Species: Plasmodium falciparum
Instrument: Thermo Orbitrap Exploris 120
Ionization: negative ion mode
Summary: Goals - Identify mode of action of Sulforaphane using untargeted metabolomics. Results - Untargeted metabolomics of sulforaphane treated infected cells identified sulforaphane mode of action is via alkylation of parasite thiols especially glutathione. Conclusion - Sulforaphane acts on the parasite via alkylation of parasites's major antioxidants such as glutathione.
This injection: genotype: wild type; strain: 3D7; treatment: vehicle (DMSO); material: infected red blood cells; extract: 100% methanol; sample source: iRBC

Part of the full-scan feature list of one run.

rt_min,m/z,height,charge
11.64,347.040,2.4e6,1
11.68,94.981,2.5e6,-
11.71,286.079,1.3e6,1
11.73,131.046,2.0e6,1
11.74,569.265,8.0e5,1
11.74,194.906,7.4e5,-
11.76,147.030,1.3e6,-
11.78,229.083,1.8e7,1
11.78,91.022,1.1e6,1
11.79,203.067,8.5e5,-
11.81,729.521,7.1e5,-
11.87,147.030,4.3e6,1
11.87,117.019,2.6e6,-
11.88,140.012,2.0e6,1
11.90,94.981,2.9e6,-
11.97,225.161,2.5e6,1
11.97,317.058,7.3e5,1
11.99,451.329,6.8e6,1
11.99,531.255,6.8e6,1
11.99,514.325,5.6e6,1
11.99,94.981,2.9e6,-
11.99,513.330,2.1e6,-
11.99,677.497,1.8e6,1
11.99,757.424,9.3e5,1
11.99,739.498,8.6e5,-
12.04,104.035,2.5e6,1
12.04,194.906,1.2e6,-
12.04,116.929,7.6e5,-
12.05,96.970,3.5e6,-
12.07,80.917,7.6e5,-
12.07,219.062,7.3e5,-
12.08,78.959,1.8e6,-
12.11,96.970,2.0e7,-
12.11,78.959,6.1e6,-
12.11,276.988,8.7e5,1
12.14,96.970,2.7e7,-
12.14,196.895,5.0e6,-
12.16,194.946,1.1e7,-
12.16,292.923,3.0e6,-
12.16,314.905,1.8e6,-
12.16,412.882,1.4e6,-
12.16,652.800,1.1e6,-
12.16,532.841,1.0e6,-
12.16,630.818,7.3e5,-
12.17,96.970,3.3e7,-
12.17,176.936,6.3e6,-
12.17,145.014,1.4e6,-
12.17,445.053,1.3e6,1
12.17,118.952,1.2e6,-
12.17,554.823,1.0e6,1
12.19,216.928,1.9e6,-
12.19,434.864,9.9e5,-
12.19,198.918,8.1e5,-
12.20,96.970,3.2e7,-
12.20,78.959,6.2e6,-
12.20,336.887,1.1e6,-
12.20,674.782,7.7e5,-
12.22,576.805,1.0e6,-
12.22,456.846,8.7e5,-
12.23,96.970,2.9e7,-
12.23,78.959,5.7e6,-
12.23,598.787,7.3e5,-
12.25,118.952,1.5e6,-
12.25,478.828,7.7e5,-
12.26,145.014,8.8e6,1
12.26,101.024,3.3e6,1
12.26,133.014,1.1e6,-
12.26,260.892,9.5e5,-
12.26,238.910,9.2e5,-
12.26,136.962,8.3e5,-
12.26,500.810,7.7e5,-
12.29,158.944,9.1e5,-
12.31,514.324,3.0e6,1
12.31,487.306,1.5e6,1
12.32,264.908,8.1e5,-
12.34,224.916,1.1e6,-
12.35,194.906,1.8e6,-
12.35,370.872,7.7e5,-
12.37,436.844,7.6e5,-
12.40,100.986,4.8e6,-
12.40,122.968,3.4e6,-
12.45,188.939,3.0e6,-
12.52,144.975,9.2e5,-
12.57,162.960,4.7e6,-
12.57,144.975,1.2e6,-
12.63,122.968,9.9e6,-
12.63,100.986,9.3e6,-
12.63,162.960,5.6e6,-
12.63,133.014,1.1e6,-
12.64,166.957,2.2e6,-
12.67,100.986,9.4e6,-
12.70,188.939,9.0e6,-
12.73,144.975,1.5e6,-
12.77,166.957,3.0e6,-
12.80,738.757,1.5e6,1
12.81,162.960,8.8e6,-
12.81,844.720,8.1e5,-
12.83,228.932,3.2e7,-
12.83,400.868,2.3e7,-
12.83,122.968,1.4e7,-
12.83,100.986,1.2e7,-
12.83,188.939,1.1e7,-
12.83,440.860,9.2e6,1
12.83,140.978,9.0e6,-
12.83,612.797,6.6e6,-
12.83,184.968,6.0e6,1
12.83,166.957,3.4e6,-
12.83,718.761,3.3e6,-
12.83,665.779,2.3e6,-
12.83,80.012,1.9e6,-
12.83,685.775,1.8e6,-
12.83,293.920,9.5e5,-
12.83,359.891,8.8e5,-
12.83,202.953,8.2e5,-
12.83,187.955,7.4e5,-
12.83,253.927,7.2e5,-
12.83,277.925,7.1e5,-
12.84,632.793,1.8e6,-
12.84,204.971,8.3e5,-
12.86,930.690,2.7e6,-
12.86,579.811,1.3e6,1
12.86,908.705,8.0e5,-
12.89,334.896,2.0e7,-
12.89,294.904,1.3e7,-
12.89,367.882,7.3e6,1
12.89,559.814,2.0e6,1
12.90,122.968,1.3e7,1
12.90,268.924,8.4e6,-
12.90,347.886,7.9e6,-
12.90,312.914,6.5e6,-
12.90,506.832,6.1e6,1
12.90,824.725,4.4e6,-
12.90,546.825,3.4e6,1
12.90,771.743,1.3e6,-
12.90,401.871,1.1e6,-
12.90,314.900,8.8e5,-
12.90,453.850,7.4e5,1
12.92,206.950,5.9e6,1
12.92,401.369,7.3e5,-
12.95,188.939,1.0e7,1
12.95,140.978,8.7e6,1
12.95,652.789,9.1e5,-
12.95,335.900,7.5e5,-
12.96,100.986,1.1e7,-
12.96,791.739,1.1e6,1
12.98,1036.654,9.6e5,-
12.98,229.935,7.0e5,-
13.01,162.960,7.8e6,-
13.01,897.703,8.4e5,-
13.02,877.708,8.2e5,-
13.04,166.957,3.0e6,-
13.07,122.968,1.3e7,-
13.07,100.986,1.0e7,-
13.08,179.056,7.8e5,1
13.19,188.939,6.7e6,-
13.21,94.981,2.2e6,-
13.24,100.986,7.9e6,-
13.24,116.928,1.4e6,-
13.25,100.986,7.5e6,-
13.68,91.022,1.5e6,-
13.71,116.929,1.8e6,-
13.82,94.981,2.8e6,-
13.86,194.906,6.4e6,-
13.86,569.265,2.4e6,1
13.86,195.906,9.8e5,-
13.96,94.981,2.8e6,-
13.96,96.960,1.1e6,-
13.97,133.014,2.4e6,1
13.99,189.040,7.0e5,1
14.06,515.328,1.5e6,-
14.09,116.929,1.6e6,-
14.11,514.325,6.2e6,-
14.13,487.306,2.1e6,1
14.16,94.981,2.6e6,-
14.19,94.981,2.6e6,-
14.19,236.861,1.1e6,-
14.20,513.329,2.3e6,-
14.22,94.981,2.6e6,-
14.22,116.960,1.6e6,-
14.23,194.906,7.7e5,-
14.26,236.861,2.1e6,-
14.28,139.975,7.4e5,-
14.31,95.986,2.7e6,-
14.31,133.014,7.9e5,-
14.35,116.960,4.7e6,-
14.45,72.970,2.5e6,-
14.45,739.498,7.6e5,-
14.46,677.497,2.6e6,-
14.46,452.332,2.6e6,-
14.48,236.861,5.4e6,1
14.51,116.960,6.6e6,-
14.51,95.986,4.0e6,1
14.51,160.949,2.6e6,-
14.51,374.773,1.3e6,-
14.51,154.915,1.3e6,-
14.51,198.905,1.3e6,-
14.52,72.970,2.7e6,-
14.52,139.976,1.6e6,-
14.52,238.859,1.2e6,-
14.52,336.817,9.8e5,1
